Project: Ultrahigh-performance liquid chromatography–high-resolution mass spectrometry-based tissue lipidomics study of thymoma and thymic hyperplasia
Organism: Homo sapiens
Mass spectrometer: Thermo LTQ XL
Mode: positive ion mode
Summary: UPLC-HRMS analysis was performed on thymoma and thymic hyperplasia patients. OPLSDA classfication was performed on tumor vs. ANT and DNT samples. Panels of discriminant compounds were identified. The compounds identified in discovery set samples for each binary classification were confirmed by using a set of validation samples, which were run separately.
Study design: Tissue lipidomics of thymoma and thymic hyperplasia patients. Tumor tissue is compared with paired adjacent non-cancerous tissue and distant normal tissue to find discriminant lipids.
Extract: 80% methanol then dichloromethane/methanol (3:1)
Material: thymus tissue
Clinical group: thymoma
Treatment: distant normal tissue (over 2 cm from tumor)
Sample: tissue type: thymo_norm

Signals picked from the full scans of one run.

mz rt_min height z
789.666 8.87 1.0e4 1
714.542 8.87 9.1e3 -
174.055 8.87 4.6e3 -
548.407 8.87 3.1e3 -
767.686 8.89 1.7e4 -
540.534 8.89 1.2e4 1
749.587 8.89 4.1e3 -
118.122 8.89 3.1e3 -
157.134 8.89 3.0e3 -
286.238 8.89 2.8e3 -
198.110 8.91 1.2e4 -
659.543 8.91 8.2e3 -
287.074 8.91 4.1e3 -
128.070 8.91 3.9e3 -
734.590 8.91 3.8e3 -
145.017 8.92 3.5e3 -
334.112 8.92 3.3e3 -
618.533 8.92 3.2e3 -
736.543 8.92 2.9e3 -
429.393 8.94 1.2e4 -
199.984 8.94 6.6e3 -
178.159 8.94 3.0e3 -
180.081 8.96 5.1e3 -
686.570 8.96 5.0e3 1
764.639 8.96 4.7e3 -
296.186 8.96 4.4e3 -
761.615 8.96 3.5e3 -
431.383 8.96 3.2e3 -
658.540 8.97 2.0e4 -
684.555 8.97 7.0e3 1
790.534 8.97 4.1e3 -
781.637 8.97 4.0e3 -
429.429 8.97 3.4e3 -
663.494 8.97 3.1e3 -
198.112 8.99 1.1e4 -
429.538 8.99 4.7e3 -
794.567 9.01 9.1e3 1
199.980 9.01 7.4e3 -
384.337 9.02 1.5e4 -
550.630 9.02 5.0e3 1
384.385 9.02 3.0e3 -
274.018 9.02 2.8e3 -
455.420 9.04 4.8e3 -
385.362 9.04 3.5e3 -
429.437 9.06 3.0e3 -
117.138 9.07 3.0e3 -
130.122 9.09 3.7e3 -
453.387 9.09 3.1e3 -
550.626 9.11 5.2e3 -
172.153 9.11 4.8e3 -
733.621 9.14 4.5e3 -
236.113 9.16 5.3e3 -
429.534 9.16 3.9e3 -
445.399 9.16 2.8e3 -
198.108 9.19 1.1e4 -
710.524 9.19 4.4e3 -
186.149 9.19 2.8e3 -
118.122 9.21 3.3e3 -
117.102 9.23 3.6e3 -
796.620 9.23 3.4e3 -
786.674 9.23 3.4e3 -
471.415 9.24 3.1e3 -
714.542 9.26 1.7e4 -
786.555 9.26 4.1e3 -
312.017 9.26 3.4e3 -
772.583 9.26 3.2e3 -
675.679 9.28 5.1e3 -
133.105 9.28 3.3e3 -
338.334 9.30 7.0e3 -
160.181 9.30 5.3e3 -
721.644 9.30 5.1e3 1
753.561 9.31 1.5e4 -
836.615 9.31 7.3e3 -
907.942 9.31 4.7e3 -
429.519 9.31 4.2e3 -
787.577 9.31 3.4e3 -
198.108 9.33 9.6e3 -
429.396 9.33 8.5e3 -
715.546 9.33 8.4e3 -
168.123 9.33 6.8e3 -
744.525 9.33 3.5e3 -
265.197 9.33 3.2e3 -
712.233 9.35 5.8e3 1
178.159 9.35 3.0e3 -
905.936 9.36 2.5e4 1
151.035 9.36 9.2e3 -
522.610 9.36 6.1e3 -
522.617 9.36 5.4e3 -
522.581 9.36 4.7e3 -
385.362 9.36 3.4e3 -
426.321 9.36 2.7e3 -
752.558 9.38 4.0e4 -
754.566 9.38 4.1e3 -
123.091 9.40 9.0e3 -
1185.044 9.40 5.4e3 1
689.197 9.40 4.6e3 -
429.425 9.40 3.8e3 -
429.378 9.40 3.7e3 -
966.411 9.40 3.4e3 -
429.366 9.40 3.3e3 -
